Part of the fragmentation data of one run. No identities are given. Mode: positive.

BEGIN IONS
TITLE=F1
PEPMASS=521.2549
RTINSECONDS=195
95.0808 25
123.0462 20
151.0392 34
161.0552 25
164.0853 25
168.0944 34
173.0828 23
189.0956 27
194.9868 26
211.0983 19
215.9025 26
255.1051 21
265.1490 22
267.1624 24
281.1395 41
291.1021 32
293.1364 25
321.0959 23
321.1708 20
325.0741 20
330.1681 23
341.0002 27
341.1252 24
350.1723 21
353.8730 23
354.1239 30
459.1804 33
489.4941 26
498.5940 30
503.0973 22
503.2982 20
511.0930 24
519.1017 23
519.1520 37
519.1927 35
521.2575 100
END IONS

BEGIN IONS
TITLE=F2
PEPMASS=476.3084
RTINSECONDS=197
91.0090 51
107.0510 36
124.9389 41
132.0541 33
135.0812 53
173.0435 30
181.0569 44
199.0657 37
211.0760 100
218.1074 30
221.1366 33
233.0763 34
233.0962 33
237.0871 34
257.1358 30
261.1552 29
263.0983 34
264.1259 30
277.0772 30
279.0919 39
279.1367 81
297.1483 71
298.1573 31
315.1592 34
329.0732 32
336.1258 30
351.1003 29
365.0804 40
369.7079 33
374.1759 45
376.1343 33
395.1203 30
449.2420 35
459.2791 88
465.1064 29
476.3055 34
END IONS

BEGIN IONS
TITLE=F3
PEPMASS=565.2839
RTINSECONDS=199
153.0491 20
181.0493 21
191.1344 24
209.0844 18
210.0814 24
251.1309 18
253.1093 21
267.1552 32
281.1270 17
283.1630 21
283.6991 18
285.7511 18
299.1575 22
307.1522 21
321.0065 21
322.1343 18
334.8496 29
335.2139 17
345.3358 17
354.1423 28
356.4158 23
359.2018 18
365.0915 23
365.1447 17
386.6636 22
387.1451 17
394.1394 26
399.0901 18
413.1926 27
417.1222 17
488.1164 17
491.8701 17
500.5064 23
505.1346 17
563.1443 82
565.2828 100
END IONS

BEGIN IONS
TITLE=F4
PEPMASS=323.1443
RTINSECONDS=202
107.0901 48
111.0414 46
123.0462 38
142.1599 14
154.0925 33
155.0700 100
156.1923 29
157.0482 49
181.0435 36
189.0956 61
208.9465 42
211.0983 69
227.1107 35
229.9722 44
231.1387 38
243.1526 53
249.0443 45
249.1543 42
259.1744 34
259.2609 44
267.1232 37
271.7197 20
275.0864 33
277.1005 44
281.0738 48
285.2704 34
303.0743 39
303.1020 44
304.1910 31
305.1812 26
306.1485 23
307.1139 35
313.9884 50
317.7876 32
321.1458 36
323.1475 91
END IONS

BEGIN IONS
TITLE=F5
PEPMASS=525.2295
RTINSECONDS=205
99.8513 28
107.0510 30
123.0374 20
136.0824 20
137.0589 73
138.0631 27
145.0612 32
151.0294 32
158.0810 24
167.0715 25
185.0855 20
214.0844 21
226.7629 22
267.1160 20
267.1492 21
280.1236 20
283.1533 39
284.1085 23
287.1182 27
290.1622 19
291.0953 29
295.1257 44
315.0897 21
324.1525 25
327.1570 81
328.1459 21
345.1619 20
363.1548 21
365.1412 34
408.0949 21
515.2365 24
521.0719 20
523.1548 32
523.2175 23
523.2914 27
525.2329 100
END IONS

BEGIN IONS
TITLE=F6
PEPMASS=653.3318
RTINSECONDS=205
135.9222 11
169.0479 12
181.0495 12
197.1299 12
207.1236 13
226.9937 12
231.0751 13
238.1262 10
245.9694 11
250.9892 12
270.1112 11
307.1423 12
308.1507 11
327.1465 15
328.1639 10
335.1486 12
337.1081 12
339.1503 11
343.0873 16
353.1882 10
365.1983 11
367.1788 11
370.2285 11
383.1963 14
425.0910 10
447.1183 11
453.1484 10
482.6881 15
502.1022 17
551.1808 11
555.9901 10
561.2116 12
625.6390 11
637.7949 15
643.2250 11
653.3351 100
END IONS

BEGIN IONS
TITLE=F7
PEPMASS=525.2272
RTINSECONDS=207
87.0189 46
107.0551 41
109.0662 31
137.0582 100
157.0592 30
163.0712 44
181.0516 30
184.0797 36
193.0988 31
198.0616 31
202.0818 33
221.1278 30
223.1420 31
252.0846 31
259.0944 31
265.1354 31
266.0606 38
267.1555 68
282.0925 50
283.1398 42
284.1454 40
285.1245 60
295.0923 40
295.1369 64
317.1387 36
323.1965 31
327.1700 31
328.1568 40
343.1575 31
346.1541 40
435.1338 34
443.1292 31
471.2087 29
485.7628 31
502.2674 31
523.2688 34
END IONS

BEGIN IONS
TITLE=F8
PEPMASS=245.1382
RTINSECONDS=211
103.0547 33
111.9787 11
115.1025 13
125.0234 17
125.0924 18
126.9491 22
135.0511 14
148.0188 27
153.0836 19
154.0801 7
171.1016 81
181.1237 24
183.1302 27
189.1146 29
205.0805 35
206.2079 7
207.1378 14
207.8345 8
209.1151 46
211.1300 34
223.0675 31
224.0733 28
224.9830 22
227.1316 26
242.9290 25
245.1385 100
END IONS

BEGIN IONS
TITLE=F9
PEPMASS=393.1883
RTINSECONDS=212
99.0455 12
109.0973 14
125.0346 11
131.0816 9
149.0243 11
150.0283 12
167.0680 23
199.0544 14
202.9428 11
217.0652 14
220.0842 12
247.0476 11
249.1103 12
251.1185 10
255.0861 9
269.7614 8
297.1095 11
297.1335 11
297.7995 10
304.1216 12
305.1429 14
306.7862 8
307.0442 14
309.2068 14
332.1384 9
334.2565 7
355.1735 12
355.2635 6
359.1815 12
363.3028 11
368.0604 8
371.1444 10
374.1375 15
393.1865 100
END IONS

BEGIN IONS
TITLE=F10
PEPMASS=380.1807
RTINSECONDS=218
129.0861 17
131.0815 25
135.0487 23
141.0869 17
149.0497 15
150.0659 21
160.0514 20
160.1622 14
161.0955 15
171.9742 21
174.0529 19
207.0547 29
209.0873 15
209.1151 22
234.9822 14
248.1391 100
249.1132 25
249.1352 26
265.1294 20
266.1415 21
271.1194 19
295.1980 15
309.1576 14
321.1706 14
323.0853 22
323.1533 18
324.1451 14
325.1901 22
328.1313 19
334.1653 14
346.2130 16
362.8815 16
363.1963 19
363.3215 21
365.1752 15
373.7022 14
END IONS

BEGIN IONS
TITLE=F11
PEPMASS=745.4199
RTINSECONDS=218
169.0970 19
181.0540 23
185.0366 21
193.1595 21
195.1201 29
211.1773 34
212.1665 19
237.0676 21
241.0465 23
272.1574 22
324.9877 23
330.2058 31
341.1339 20
351.1837 29
355.1544 24
357.2317 22
365.1396 23
368.2204 26
404.1718 22
411.2408 23
419.2469 32
431.1237 21
441.1869 19
451.3830 22
520.1996 26
530.5095 38
538.1005 23
563.3256 19
599.2634 19
677.0597 22
681.4897 19
681.6352 30
708.3042 33
743.2370 25
743.3979 25
745.4185 100
END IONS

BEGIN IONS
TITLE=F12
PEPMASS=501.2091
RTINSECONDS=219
133.0279 7
133.1037 9
137.0196 8
145.0865 10
153.0614 9
181.0461 8
217.1031 9
221.1335 11
235.0951 8
245.0649 7
250.1384 11
251.1626 7
264.1775 7
265.0549 7
270.0882 7
291.1563 9
291.1903 7
294.0741 7
294.1424 9
307.1800 8
309.1681 7
325.0955 11
331.1523 7
341.0699 8
431.2850 8
441.2037 8
455.3073 7
457.1480 7
465.3251 7
485.2537 7
486.1178 9
489.2869 7
498.2161 7
498.2694 7
499.1957 47
501.2095 100
END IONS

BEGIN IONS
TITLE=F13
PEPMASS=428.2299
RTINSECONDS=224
99.0435 17
116.9635 13
141.0893 12
157.0990 12
177.1122 17
180.0352 13
185.1244 14
221.1277 11
243.1525 23
255.7540 12
256.0978 12
267.2207 16
305.9743 12
320.1692 13
326.0544 13
351.2569 16
356.1192 13
357.2431 14
357.4275 11
361.2343 17
362.2185 15
375.1312 11
375.2637 16
380.1516 13
409.2193 22
410.2139 15
414.9303 16
416.6592 15
417.1265 15
417.2379 14
417.7446 12
418.2370 11
425.2140 29
425.7600 11
426.2289 16
428.2299 100
END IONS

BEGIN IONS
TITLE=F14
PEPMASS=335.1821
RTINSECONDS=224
105.0321 16
113.0618 12
121.0978 18
132.1044 15
137.0569 5
146.8974 11
225.1293 18
226.7778 2
231.7442 2
248.1687 15
251.1405 13
254.0602 14
255.1114 20
265.0939 16
269.1438 13
281.1371 13
295.1879 18
298.0880 10
301.1714 12
317.1776 13
317.2130 16
318.0005 15
319.1586 19
324.1273 23
333.0930 18
333.1293 21
333.1619 21
335.1845 100
END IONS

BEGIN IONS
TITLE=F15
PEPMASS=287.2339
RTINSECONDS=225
128.9754 19
129.9287 9
149.1299 16
152.1419 13
167.1434 18
181.0835 18
184.0957 13
184.1443 13
184.1690 100
185.1314 12
185.1786 21
187.1109 22
193.1208 12
201.1857 10
202.1127 16
204.0755 19
222.0579 17
233.1795 17
242.1231 10
247.0693 15
249.1447 14
250.1447 14
253.1600 8
253.2138 17
255.0827 19
263.0045 17
265.2688 22
269.1502 11
285.1100 18
285.1660 14
285.2845 13
END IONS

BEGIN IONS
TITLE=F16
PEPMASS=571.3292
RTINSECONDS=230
102.0691 18
121.0671 17
137.0522 16
169.0840 16
181.0835 16
210.1103 16
225.1233 16
233.0764 45
233.1248 16
243.1276 19
252.1286 15
283.1831 15
297.1539 18
307.1591 15
320.6857 15
321.1242 16
349.2081 15
361.1320 18
361.1564 15
363.0408 27
363.1801 26
365.1318 48
366.1381 14
371.1672 15
381.0504 16
395.2070 14
442.1699 14
472.1809 20
503.8070 14
527.3054 14
544.7462 15
554.2125 14
568.8420 38
569.3366 14
569.3469 20
571.3340 100
END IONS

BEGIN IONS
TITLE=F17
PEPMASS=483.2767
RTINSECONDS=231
95.0477 24
124.0815 28
133.0886 26
134.8199 26
137.1571 22
144.0790 28
188.1032 25
218.0602 29
221.1276 26
239.0976 23
253.1264 24
253.9745 35
254.1458 25
271.0573 27
273.1124 22
276.1436 25
295.6873 26
320.1833 25
321.2241 25
339.1318 25
349.1858 25
386.2216 23
431.0949 26
439.2417 23
446.9834 28
449.2356 23
458.7964 23
459.2271 27
461.2681 22
464.8915 32
465.3036 24
480.7395 28
480.8006 48
481.2524 50
481.2952 43
483.2805 100
END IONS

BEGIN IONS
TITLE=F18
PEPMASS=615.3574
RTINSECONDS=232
89.0506 8
133.0879 15
144.0769 8
147.0735 9
166.0952 14
178.1175 8
232.1321 11
246.8066 9
249.0442 8
254.1395 8
287.1019 8
296.1495 9
298.1635 9
327.1082 8
339.7259 11
363.4126 9
367.2091 8
391.2214 9
405.7620 8
417.2281 9
423.2134 11
435.1418 9
482.2987 8
524.2796 11
545.5270 13
571.3290 8
583.3265 8
585.1113 9
594.3381 10
612.8701 11
613.3226 20
613.3651 14
613.5603 8
613.7083 8
615.3538 100
END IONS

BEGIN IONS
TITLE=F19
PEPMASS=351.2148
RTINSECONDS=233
95.0497 8
100.9921 8
127.8724 7
139.1174 7
151.0367 7
152.0559 10
160.1496 6
161.1435 9
181.1156 8
181.1344 9
193.1235 6
212.0882 8
230.0414 8
233.1126 7
248.0055 6
267.1132 6
270.7623 6
272.1757 8
277.0969 8
279.1682 7
291.1553 6
291.1902 6
293.0475 9
293.1839 6
298.1497 9
312.3152 6
314.2386 5
315.2343 7
316.2069 8
331.1486 6
334.1907 9
335.1839 8
347.4028 10
349.1591 6
349.1999 9
351.2147 100
END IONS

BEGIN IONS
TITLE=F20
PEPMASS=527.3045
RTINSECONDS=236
102.0711 10
133.0807 11
149.0886 9
153.0762 10
166.0901 11
199.0936 10
232.1321 11
240.1512 10
242.0674 9
254.1389 9
273.1551 10
276.1507 9
298.1734 13
305.1288 9
309.1855 10
312.0936 11
323.1819 10
325.1205 10
337.1225 9
351.1411 11
372.1686 11
386.7106 10
400.2162 15
438.2820 10
450.1533 11
470.6986 10
473.3039 13
473.3667 11
503.9410 12
505.7790 10
524.2650 9
524.8250 10
525.3127 10
527.3003 100
END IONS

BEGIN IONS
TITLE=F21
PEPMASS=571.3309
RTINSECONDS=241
133.0860 18
143.1058 10
166.0844 12
180.0670 11
210.1188 10
222.1467 12
232.1228 16
254.1399 12
275.0002 11
276.1433 12
295.6939 11
317.7091 11
320.1735 11
325.3428 10
347.1697 10
359.1524 10
368.9041 11
375.2117 11
383.6790 10
385.7324 11
386.7260 15
393.1756 10
393.8784 11
397.2352 14
477.1412 11
527.5883 11
528.2972 12
528.8142 11
547.2851 11
549.8350 13
560.3386 11
568.8544 52
569.0319 12
569.2582 15
569.3472 51
571.3287 100
END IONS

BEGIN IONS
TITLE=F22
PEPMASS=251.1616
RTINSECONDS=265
119.0869 7
125.0969 7
151.1053 8
155.1022 9
164.1082 8
175.1549 12
193.1154 9
204.1126 10
209.1048 7
212.0333 7
215.1311 4
217.1238 6
218.7722 10
233.1492 9
245.0775 8
249.1071 7
249.1467 24
251.1615 100
END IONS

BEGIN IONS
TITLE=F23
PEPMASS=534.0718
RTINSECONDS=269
133.0866 100
179.1148 61
210.1187 63
243.1500 65
269.9047 66
279.8400 57
294.8422 60
298.6754 61
309.1768 98
322.1947 72
323.8331 59
324.2025 63
328.1994 55
415.2540 82
417.2194 66
419.2455 71
440.2588 76
454.2116 59
512.0960 60
522.5486 61
523.2768 59
527.0488 59
528.3016 60
531.2981 71
531.8116 68
532.5394 85
END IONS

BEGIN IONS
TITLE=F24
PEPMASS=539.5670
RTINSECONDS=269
146.0950 35
177.1120 35
188.1057 38
189.9830 36
207.7883 49
215.9870 39
221.1355 63
228.0561 44
232.1288 39
265.0449 37
265.1634 56
265.8036 42
283.2397 36
287.1690 35
295.1533 38
311.1271 35
323.8510 38
331.1917 45
390.9960 49
391.7047 37
422.1735 37
456.2712 36
462.2641 35
480.2328 35
508.6652 35
523.7960 49
526.5331 36
534.2885 45
537.3332 100
537.7767 38
537.8229 40
END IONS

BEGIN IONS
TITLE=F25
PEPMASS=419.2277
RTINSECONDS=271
95.0865 23
114.0097 19
116.0568 16
123.0461 17
141.0514 17
149.0205 17
161.0930 16
165.1167 17
184.0686 18
190.0655 16
191.0656 17
196.7945 16
213.1072 48
217.1470 20
227.1283 100
228.1223 29
229.1487 21
230.0530 16
231.1183 83
243.9288 19
245.1369 62
246.1378 22
255.0508 17
261.1099 15
281.1436 16
320.7212 27
326.0685 20
337.8720 22
366.7628 15
378.2367 22
383.2051 31
385.2116 15
394.1432 20
401.2182 61
402.2312 34
403.3718 16
END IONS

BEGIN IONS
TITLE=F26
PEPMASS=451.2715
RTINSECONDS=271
129.0409 10
141.8894 9
149.0983 10
164.1029 11
178.0749 10
179.0723 15
186.0587 9
191.1344 9
195.0617 13
210.1160 10
225.1053 10
250.1446 9
267.1457 11
292.1589 9
293.0168 10
311.0010 12
330.1460 9
333.9796 9
334.1688 9
335.1807 12
349.1963 9
351.2268 9
377.1923 9
377.2310 12
380.1901 16
391.0554 9
393.2196 9
397.9219 9
409.9985 11
410.1275 10
414.2977 12
431.2653 13
432.2236 10
433.2429 12
449.2479 54
451.2655 100
END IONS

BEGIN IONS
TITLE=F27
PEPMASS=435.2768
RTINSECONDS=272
100.0801 12
113.0617 13
121.0999 10
145.0937 12
155.0847 15
161.1005 16
166.0669 16
171.1087 11
181.0486 11
191.1041 13
194.1260 12
207.0976 12
207.1377 10
227.1165 10
230.0987 12
237.0798 12
250.7998 17
252.1317 10
262.1239 10
267.1652 11
277.1432 10
293.1838 10
298.1565 12
309.1819 12
335.1628 10
359.4130 12
360.1076 14
391.2602 11
399.3008 15
400.2519 14
402.2280 21
412.6909 10
419.2304 11
433.2121 60
433.2503 50
435.2733 100
END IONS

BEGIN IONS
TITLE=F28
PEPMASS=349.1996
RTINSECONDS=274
116.0654 12
123.0704 10
149.0595 4
149.1324 11
151.0758 7
170.9526 7
171.1452 9
181.1130 13
191.0904 7
195.0284 10
209.1478 7
210.9709 9
221.1157 6
223.1328 7
229.0132 6
230.0173 9
247.1694 12
250.9922 12
253.1283 8
256.3080 7
260.0240 7
260.1011 13
275.2018 7
287.1323 10
293.2060 5
294.1458 8
294.2345 7
309.0421 7
331.1016 6
333.2055 9
339.1538 11
340.1111 11
346.0983 5
347.1874 9
349.1995 100
END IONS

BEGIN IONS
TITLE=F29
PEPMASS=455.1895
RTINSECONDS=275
105.0709 11
123.0418 8
133.1083 11
172.9885 9
175.1049 9
200.1595 8
205.9080 8
206.9403 13
209.0443 8
225.0829 8
231.7563 12
232.9669 9
251.1279 12
261.0425 8
261.1102 16
283.0861 12
300.8952 8
316.1292 11
325.2212 7
344.1203 8
351.1227 7
366.1649 11
377.2313 9
393.2353 9
403.2083 8
409.2375 8
413.0068 7
435.2748 10
437.1995 12
446.2012 8
448.1331 9
453.2110 35
453.2494 11
453.2579 23
453.2859 16
455.1895 100
END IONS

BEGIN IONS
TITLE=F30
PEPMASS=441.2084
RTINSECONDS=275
95.0827 24
109.0620 17
115.0663 21
119.0803 18
121.0935 16
142.1670 27
149.1276 19
182.1297 24
201.0954 18
203.0703 13
209.1249 18
212.0768 18
217.1912 16
221.1543 18
223.0289 18
263.0821 20
275.1259 13
291.1055 24
296.1222 13
331.1561 17
337.6528 14
339.1173 23
347.9745 25
361.1019 25
369.1531 14
378.1867 25
406.2393 13
407.2348 18
423.2095 13
425.1566 18
431.2149 30
438.2281 18
439.2019 16
439.2386 19
439.2477 17
441.2090 100
END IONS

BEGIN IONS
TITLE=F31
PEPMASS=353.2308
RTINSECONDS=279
125.0946 35
133.1014 16
148.9939 17
155.1046 20
169.0827 23
177.0857 19
195.0979 34
198.1231 24
199.1470 14
201.0559 15
205.7851 25
209.8161 17
221.1513 14
222.9099 20
223.1269 14
241.0960 14
251.0868 19
259.2063 17
264.9221 14
270.0195 16
274.1462 16
276.7558 14
287.2166 17
291.2073 14
301.2197 14
312.0585 15
315.1885 15
317.1633 14
319.1834 14
333.2164 14
334.2345 18
335.1839 20
346.1742 20
351.1412 22
351.2146 88
353.2286 100
END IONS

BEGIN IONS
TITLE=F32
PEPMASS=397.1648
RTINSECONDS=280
109.1035 11
123.0444 10
127.1061 12
129.0568 9
135.1136 10
147.0832 10
151.0441 8
156.0853 9
163.0721 9
165.0555 9
175.0451 19
176.0440 9
205.0451 9
211.1402 11
214.1805 9
221.0773 11
230.0959 13
230.9783 11
245.1203 19
257.0766 9
278.1483 9
289.1460 10
293.2045 10
294.0571 9
321.2849 12
339.1136 8
339.1393 9
367.1863 11
376.1033 11
377.2505 9
377.2853 9
380.2564 19
382.2422 10
395.2079 11
395.2448 13
397.1602 100
END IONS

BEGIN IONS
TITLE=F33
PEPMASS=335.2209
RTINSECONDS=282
90.0583 5
123.1014 13
125.0947 35
133.0624 26
134.1253 34
141.0941 29
159.1162 11
163.0747 43
191.2061 32
202.1638 30
203.1130 27
209.1134 41
247.1008 45
259.1328 23
265.1296 32
275.2020 33
291.9042 27
293.1808 25
301.2096 24
317.2010 40
330.0669 17
331.0367 17
332.7191 10
333.1642 62
333.2053 55
335.2178 100
END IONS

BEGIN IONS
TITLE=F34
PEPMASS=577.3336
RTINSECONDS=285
143.0772 40
160.0840 30
161.0904 32
202.9963 36
207.0173 28
211.1963 32
218.0541 40
247.1661 30
258.1465 30
261.1129 28
275.1586 34
292.1792 34
294.1421 34
295.1499 32
307.1762 32
323.1494 40
349.2041 28
365.1217 30
375.1924 32
377.1148 35
377.1844 38
379.2161 31
381.2268 30
400.1323 45
403.2357 31
426.2443 31
478.7991 34
479.3410 42
505.2756 33
522.1530 48
524.6164 38
556.9753 30
559.3123 33
561.3617 43
575.3129 43
577.3346 100
END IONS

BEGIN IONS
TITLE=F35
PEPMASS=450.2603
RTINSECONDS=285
117.8973 45
125.0611 60
135.1203 50
141.9960 50
169.0917 56
177.0882 52
185.0988 44
190.0928 48
193.1040 47
203.1325 47
211.0922 45
227.1354 49
227.1602 58
228.1313 49
241.1793 51
245.1399 48
261.1869 56
267.1553 43
280.0599 47
293.1768 47
309.8436 51
310.1660 55
336.2202 50
339.2121 57
349.1892 47
353.6778 55
391.2087 47
391.2441 45
393.2308 47
395.1355 49
402.2372 50
415.2442 97
420.8497 45
432.2621 50
433.2767 50
450.2564 100
END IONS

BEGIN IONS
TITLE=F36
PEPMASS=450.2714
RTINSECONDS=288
125.0946 51
182.1107 46
183.0763 42
223.1269 49
235.0920 48
236.0298 44
243.1524 49
249.1541 43
261.1407 63
263.1626 67
265.1197 48
265.1423 56
275.1159 72
276.1766 44
279.1415 51
285.2231 47
295.1364 58
310.1662 47
324.0985 46
335.1775 43
357.1978 56
368.1479 58
377.7686 44
379.1935 41
379.7945 52
390.6935 41
391.2129 42
397.7751 52
407.7207 43
413.2695 43
415.2456 100
416.2347 77
429.9715 49
434.2495 43
441.8058 54
448.2539 59
END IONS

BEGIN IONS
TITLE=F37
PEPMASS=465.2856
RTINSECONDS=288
109.0619 54
131.0473 49
151.1076 38
212.1752 54
225.1083 48
231.1657 48
240.1204 39
249.1038 47
251.1183 53
262.1498 38
266.1869 43
270.0652 45
275.2083 41
301.1505 45
307.1451 39
311.1204 40
319.1797 38
325.1169 44
331.0363 53
345.1584 48
349.1858 49
349.2601 40
353.1767 53
357.2053 41
364.2211 48
367.1938 40
408.1428 45
412.0605 38
418.2531 38
421.1767 47
428.0751 41
429.2495 41
447.3410 52
459.7475 40
463.1456 68
463.2727 100
END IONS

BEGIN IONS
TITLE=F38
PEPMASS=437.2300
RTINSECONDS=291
137.0824 27
161.0525 32
191.1811 28
207.1004 20
209.1074 21
221.1215 30
225.1500 28
251.1655 25
256.0116 27
265.1519 21
289.2675 17
293.7702 30
296.2007 26
307.1135 20
319.1476 20
352.1487 22
367.1783 17
385.2323 24
392.8324 35
399.2132 25
401.2280 17
403.2118 33
417.2278 21
417.2684 28
418.2570 24
419.1652 18
419.2368 25
419.2915 38
420.2416 25
421.2268 16
424.8566 16
431.7064 31
435.1415 23
435.2745 100
435.5069 24
437.2336 46
END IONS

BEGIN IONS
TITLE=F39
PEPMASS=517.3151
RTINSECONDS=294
107.0858 29
121.1042 36
133.0966 25
135.0787 27
145.0984 33
151.0659 32
181.0459 33
193.1040 29
195.0365 27
195.0616 34
233.0699 50
238.1381 37
265.1518 33
285.8350 33
295.1807 27
334.2122 35
337.1916 30
339.1094 36
347.1948 27
352.1896 26
363.1391 28
399.1255 34
404.2195 29
421.8587 41
436.2796 30
466.1364 33
485.2444 37
500.2923 28
500.9870 27
501.2410 27
501.2968 46
513.9444 37
514.2784 29
515.2611 46
515.3251 26
517.3091 100
END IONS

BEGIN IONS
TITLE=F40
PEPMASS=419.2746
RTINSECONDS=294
85.1095 18
96.1003 30
121.0276 28
125.0900 21
147.0541 21
165.0476 20
171.1138 31
211.1095 24
219.1252 23
221.1895 29
225.0693 19
227.1223 18
243.8696 24
253.2389 19
265.1097 17
267.0902 18
277.1066 25
283.1292 19
287.1353 28
292.2029 19
317.0992 31
345.2357 28
349.2078 19
383.2035 21
387.2505 22
398.2195 21
399.2647 19
400.1441 18
401.0883 17
401.2039 15
403.2636 24
404.2314 16
417.1382 17
417.2257 44
417.3089 22
419.2721 100
END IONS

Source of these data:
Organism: Homo sapiens
Mass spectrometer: maXis
Run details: extract: ethanol-water (1:1); method: electrospray ionization (positive), C18 reverse phase, maXis Impact; material: skin swab; clinical group: healthy
Project: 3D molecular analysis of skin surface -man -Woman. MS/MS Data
